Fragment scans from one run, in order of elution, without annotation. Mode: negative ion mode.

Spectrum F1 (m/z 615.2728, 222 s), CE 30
(128.9461 0.05)
(143.0441 0.06)
(182.8521 0.05)
(196.0386 0.10)
(281.2487 0.50)
(282.2519 1.00)
(293.1943 0.05)
(327.8592 0.06)
(478.2951 0.09)
(479.2975 0.84)

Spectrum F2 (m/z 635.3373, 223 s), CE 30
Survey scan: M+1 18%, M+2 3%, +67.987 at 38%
(112.9854 1.00)
(113.9885 0.09)

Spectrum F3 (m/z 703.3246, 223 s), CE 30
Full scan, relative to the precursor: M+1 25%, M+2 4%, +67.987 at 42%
(112.9855 1.00)
(113.9887 0.08)
(243.1631 0.04)
(332.0752 0.04)
(507.3270 0.05)

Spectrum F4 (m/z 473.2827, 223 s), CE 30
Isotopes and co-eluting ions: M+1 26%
(105.1442 0.04)
(272.1100 0.04)
(321.3745 0.04)
(409.8109 0.04)
(473.2825 1.00)

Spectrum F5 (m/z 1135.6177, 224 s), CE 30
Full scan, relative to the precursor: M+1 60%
(167.9330 0.10)
(195.1043 0.09)
(215.1810 0.09)
(281.2484 1.00)
(340.7572 0.09)
(412.3260 0.09)
(478.2942 1.00)
(528.1951 0.09)
(546.2828 0.16)
(680.2085 0.10)

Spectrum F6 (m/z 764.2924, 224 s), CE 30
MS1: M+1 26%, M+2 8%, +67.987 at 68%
(86.1142 0.05)
(95.9821 0.04)
(146.9610 0.10)
(174.9560 1.00)
(207.8554 0.04)
(263.0463 0.05)
(367.7414 0.05)
(457.3412 0.04)
(515.6085 0.05)
(639.0370 0.05)

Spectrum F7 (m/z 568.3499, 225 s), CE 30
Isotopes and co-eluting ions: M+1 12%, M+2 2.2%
(224.0691 0.06)
(281.2486 0.86)
(282.2520 1.00)
(283.2549 0.98)
(507.3287 0.07)
(508.3310 0.42)

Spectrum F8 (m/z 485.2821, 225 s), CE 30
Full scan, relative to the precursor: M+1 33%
(173.4867 0.02)
(485.2826 1.00)

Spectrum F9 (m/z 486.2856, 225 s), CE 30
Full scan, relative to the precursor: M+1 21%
(116.9466 0.01)
(137.9274 0.01)
(326.0788 0.01)
(486.2859 1.00)

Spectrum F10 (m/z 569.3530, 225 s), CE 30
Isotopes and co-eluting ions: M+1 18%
(146.0541 0.04)
(150.1504 0.05)
(281.2487 0.42)
(282.2520 1.00)
(283.2547 0.58)
(284.2577 0.47)
(335.3003 0.04)
(482.0374 0.05)
(507.3283 0.06)
(509.3327 0.40)

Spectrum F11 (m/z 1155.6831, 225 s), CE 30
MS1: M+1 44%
(84.9274 0.23)
(112.9851 1.00)
(181.1516 0.27)
(281.2483 0.28)
(333.2476 0.27)
(406.3070 0.26)
(493.4412 0.24)
(607.3517 0.29)
(710.4215 0.25)
(1037.9707 0.27)

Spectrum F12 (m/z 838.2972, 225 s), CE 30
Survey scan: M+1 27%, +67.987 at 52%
(112.9854 1.00)
(157.0650 0.06)
(180.9727 0.23)
(248.9602 0.16)
(407.2244 0.07)
(486.6906 0.05)
(497.9956 0.05)
(737.9018 0.07)

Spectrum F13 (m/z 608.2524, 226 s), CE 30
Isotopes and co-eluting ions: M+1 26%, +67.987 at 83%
(112.9857 0.20)
(148.8177 0.22)
(148.8269 0.38)
(148.8372 0.45)
(148.8462 0.30)
(196.0383 0.31)
(298.0019 0.34)
(401.1782 0.22)
(485.2833 0.30)
(562.2455 1.00)

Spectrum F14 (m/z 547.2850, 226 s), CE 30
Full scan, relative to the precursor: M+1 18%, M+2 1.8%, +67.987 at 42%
(196.0378 0.05)
(281.2484 0.35)
(282.2520 1.00)
(479.2975 0.21)

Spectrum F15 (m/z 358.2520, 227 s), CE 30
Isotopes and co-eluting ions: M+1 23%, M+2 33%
(112.0672 0.22)
(148.8353 1.00)
(148.8467 0.59)
(148.8642 0.26)
(264.2279 0.25)
(287.8140 0.30)

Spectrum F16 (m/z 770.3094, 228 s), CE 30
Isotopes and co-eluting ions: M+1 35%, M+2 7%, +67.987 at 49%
(112.9854 1.00)
(180.9727 0.09)

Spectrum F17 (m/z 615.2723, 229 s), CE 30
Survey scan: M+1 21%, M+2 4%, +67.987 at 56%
(80.9352 0.05)
(105.0755 0.05)
(145.9967 0.05)
(229.0459 0.05)
(280.0630 0.06)
(281.2486 0.43)
(282.2520 1.00)
(478.2933 0.06)
(479.2968 0.77)

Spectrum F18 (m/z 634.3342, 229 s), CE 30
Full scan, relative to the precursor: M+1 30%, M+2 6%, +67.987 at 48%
(112.9854 1.00)
(281.2490 0.04)

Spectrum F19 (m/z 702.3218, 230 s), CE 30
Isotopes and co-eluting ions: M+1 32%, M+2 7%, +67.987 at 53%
(112.9855 1.00)

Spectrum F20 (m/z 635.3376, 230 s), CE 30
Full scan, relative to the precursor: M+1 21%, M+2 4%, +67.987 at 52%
(112.9854 1.00)
(113.9885 0.08)

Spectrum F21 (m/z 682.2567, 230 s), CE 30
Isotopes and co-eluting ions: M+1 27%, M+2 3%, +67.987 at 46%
(112.9852 0.06)
(196.0382 0.07)
(281.2487 1.00)
(478.2939 0.70)

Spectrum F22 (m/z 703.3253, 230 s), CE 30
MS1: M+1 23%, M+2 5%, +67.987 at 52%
(112.9855 1.00)
(113.9885 0.06)
(122.0082 0.05)
(172.0910 0.05)
(225.1916 0.05)
(406.2815 0.05)
(498.9296 0.06)

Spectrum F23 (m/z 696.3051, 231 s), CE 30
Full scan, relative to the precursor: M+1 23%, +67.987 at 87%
(146.9611 0.48)
(174.9560 1.00)
(326.2250 0.10)
(429.8923 0.13)
(634.1136 0.09)

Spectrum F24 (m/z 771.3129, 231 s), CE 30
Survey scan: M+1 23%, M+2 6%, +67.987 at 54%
(99.0855 0.08)
(107.8522 0.08)
(112.9854 1.00)
(151.9091 0.08)
(164.0536 0.10)
(579.5087 0.08)
(763.2708 0.10)

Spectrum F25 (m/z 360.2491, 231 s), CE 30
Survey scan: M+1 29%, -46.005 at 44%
(86.0653 0.18)
(93.9681 0.18)
(135.1613 0.17)
(148.8200 0.30)
(148.8320 1.00)
(148.8500 0.37)
(284.0946 0.18)

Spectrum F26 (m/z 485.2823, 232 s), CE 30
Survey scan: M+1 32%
(119.8927 0.01)
(173.4899 0.03)
(485.2826 1.00)

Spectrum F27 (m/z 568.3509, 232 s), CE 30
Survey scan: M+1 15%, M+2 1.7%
(224.0691 0.05)
(281.2486 0.90)
(282.2520 0.98)
(283.2549 1.00)
(506.3246 0.04)
(508.3311 0.34)

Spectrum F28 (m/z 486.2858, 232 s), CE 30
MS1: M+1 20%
(81.0576 0.01)
(131.0315 0.01)
(168.9127 0.01)
(266.1801 0.01)
(286.0767 0.02)
(350.2701 0.02)
(354.9913 0.01)
(355.0212 0.01)
(368.0850 0.01)
(486.2857 1.00)

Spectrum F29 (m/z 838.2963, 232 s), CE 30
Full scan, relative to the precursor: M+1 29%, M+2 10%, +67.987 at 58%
(106.8677 0.07)
(112.9855 1.00)
(180.9728 0.20)
(248.9601 0.14)
(293.2767 0.08)
(379.3097 0.10)
(386.3898 0.08)
(406.8577 0.08)
(486.9971 0.09)
(549.6920 0.09)

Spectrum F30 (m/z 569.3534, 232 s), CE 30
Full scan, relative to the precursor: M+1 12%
(281.2485 0.39)
(282.2520 1.00)
(283.2546 0.58)
(284.2583 0.32)
(366.3355 0.10)
(407.7201 0.10)
(467.3328 0.09)
(501.4995 0.09)
(509.3340 0.25)
(559.8877 0.10)

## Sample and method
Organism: Helicoverpa armigera
Acquired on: Thermo Fusion Tribrid Orbitrap
Time: late response (48 h)
Method: negative mode
Medium: artificial diet
Material: whole larvae
Treatment: artificial diet (control)
Sample: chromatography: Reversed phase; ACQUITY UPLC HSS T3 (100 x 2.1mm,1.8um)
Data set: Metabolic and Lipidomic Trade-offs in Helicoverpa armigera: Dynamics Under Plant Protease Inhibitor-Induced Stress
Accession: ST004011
